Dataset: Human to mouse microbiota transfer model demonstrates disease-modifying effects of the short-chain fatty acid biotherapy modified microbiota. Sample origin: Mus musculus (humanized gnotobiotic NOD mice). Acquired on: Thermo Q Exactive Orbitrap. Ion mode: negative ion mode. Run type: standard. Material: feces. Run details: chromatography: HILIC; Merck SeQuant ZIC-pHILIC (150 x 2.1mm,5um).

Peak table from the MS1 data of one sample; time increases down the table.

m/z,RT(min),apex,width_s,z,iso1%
295.4052,11.64,4.4e4,7,-,-
589.9105,11.64,3.6e4,54,-,-
143.0712,11.64,3.4e4,6,-,-
294.8859,11.64,3.1e4,9,-,-
304.4037,11.64,3.0e4,16,-,-
947.6714,11.66,3.2e4,30,-,-
178.8148,11.67,9.6e4,6,-,-
157.0505,11.67,7.1e4,21,-,-
298.1897,11.67,3.8e4,9,-,-
858.6964,11.67,3.4e4,16,-,-
85.9995,11.67,2.9e4,31,-,-
248.8950,11.67,2.9e4,20,-,-
124.9913,11.69,4.5e4,10,-,-
504.3248,11.69,3.8e4,45,-,-
167.9608,11.69,3.6e4,24,-,-
760.7505,11.69,3.2e4,8,-,-
780.7551,11.69,3.1e4,11,-,-
799.7293,11.70,3.3e4,15,-,-
776.7230,11.72,3.7e4,11,-,-
679.5011,11.72,3.2e4,18,-,-
139.0070,11.74,4.4e4,79,-,-
874.6898,11.74,4.2e4,117,-,-
704.7604,11.74,3.4e4,6,-,-
319.8782,11.74,3.0e4,6,-,-
908.7036,11.75,7.9e4,163,-,-
186.9722,11.75,3.9e4,61,-,-
390.3726,11.75,3.0e4,11,-,-
100.9967,11.77,5.9e4,30,-,-
373.8590,11.77,4.2e4,14,-,-
620.7829,11.78,3.9e4,28,-,-
970.6746,11.78,3.1e4,16,-,-
410.3675,11.78,3.0e4,10,-,-
927.6758,11.78,3.0e4,4,-,-
517.8028,11.78,2.9e4,26,-,-
668.7649,11.80,4.2e4,28,-,-
398.8609,11.80,4.2e4,8,-,-
618.8019,11.81,4.2e4,19,-,-
810.7224,11.81,3.9e4,22,-,-
381.8681,11.81,3.7e4,30,-,-
369.8526,11.83,2.9e4,10,-,-
565.8069,11.83,2.9e4,8,-,-
665.7774,11.85,7.3e4,83,-,-
106.0409,11.85,4.9e4,10,-,-
757.7379,11.85,4.5e4,40,-,-
715.4712,11.85,4.2e4,53,-,-
568.8246,11.85,4.1e4,23,-,-
788.7284,11.85,4.1e4,21,-,-
462.8696,11.86,6.2e4,24,-,-
561.7827,11.86,3.2e4,15,-,-
158.9760,11.88,3.4e4,29,-,-
384.8745,11.88,3.2e4,10,-,-
508.8020,11.88,3.2e4,18,-,-
100.9731,11.89,7.8e4,5,-,-
774.7292,11.89,4.9e4,21,-,-
515.8311,11.89,4.8e4,23,-,-
791.7387,11.89,4.8e4,12,-,-
537.8290,11.89,3.4e4,39,-,-
116.0716,11.91,8.3e4,17,-,-
100.9785,11.91,7.4e4,40,-,-
559.8137,11.94,8.1e4,53,-,-
526.8340,11.94,5.7e4,47,-,-
871.6887,11.94,3.5e4,22,-,-
826.7222,11.96,3.6e4,9,-,-
230.9359,11.96,3.2e4,20,-,-
674.7794,11.96,3.2e4,10,-,-
860.6939,11.97,3.2e4,10,-,-
1008.6486,11.97,2.9e4,16,-,-
716.7495,11.99,3.4e4,10,-,-
864.7193,11.99,2.9e4,10,-,-
320.9021,12.00,4.7e4,32,-,-
1098.6479,12.00,4.3e4,31,-,-
212.0752,12.00,3.2e4,27,-,-
286.8906,12.04,7.0e4,151,-,-
685.7759,12.04,6.5e4,90,-,-
100.9923,12.04,6.3e4,18,-,-
298.1897,12.04,3.8e4,20,-,-
357.8844,12.04,3.2e4,17,-,-
87.0450,12.04,3.0e4,8,-,-
134.9731,12.05,4.1e4,157,-,-
752.7347,12.05,3.0e4,19,-,-
723.7381,12.05,2.9e4,11,-,-
295.4054,12.05,2.9e4,22,-,-
564.7915,12.07,6.9e4,33,-,-
760.7437,12.07,3.8e4,26,-,-
557.3059,12.07,3.5e4,18,-,-
184.0613,12.07,3.3e4,23,-,-
740.7301,12.07,2.9e4,9,-,-
94.9641,12.07,2.9e4,31,-,-
576.8024,12.08,1.2e5,107,-,-
455.8198,12.08,3.2e4,22,-,-
473.8584,12.10,6.2e4,49,-,-
584.7919,12.10,6.1e4,10,-,-
369.8531,12.10,3.5e4,4,-,-
145.0671,12.12,7.9e4,15,-,-
462.8447,12.12,6.5e4,19,-,-
100.9962,12.12,4.8e4,30,-,-
158.9442,12.12,3.6e4,132,-,-
168.9731,12.12,3.2e4,63,-,-
428.8594,12.13,6.1e4,18,-,-
144.9709,12.13,5.4e4,24,-,-
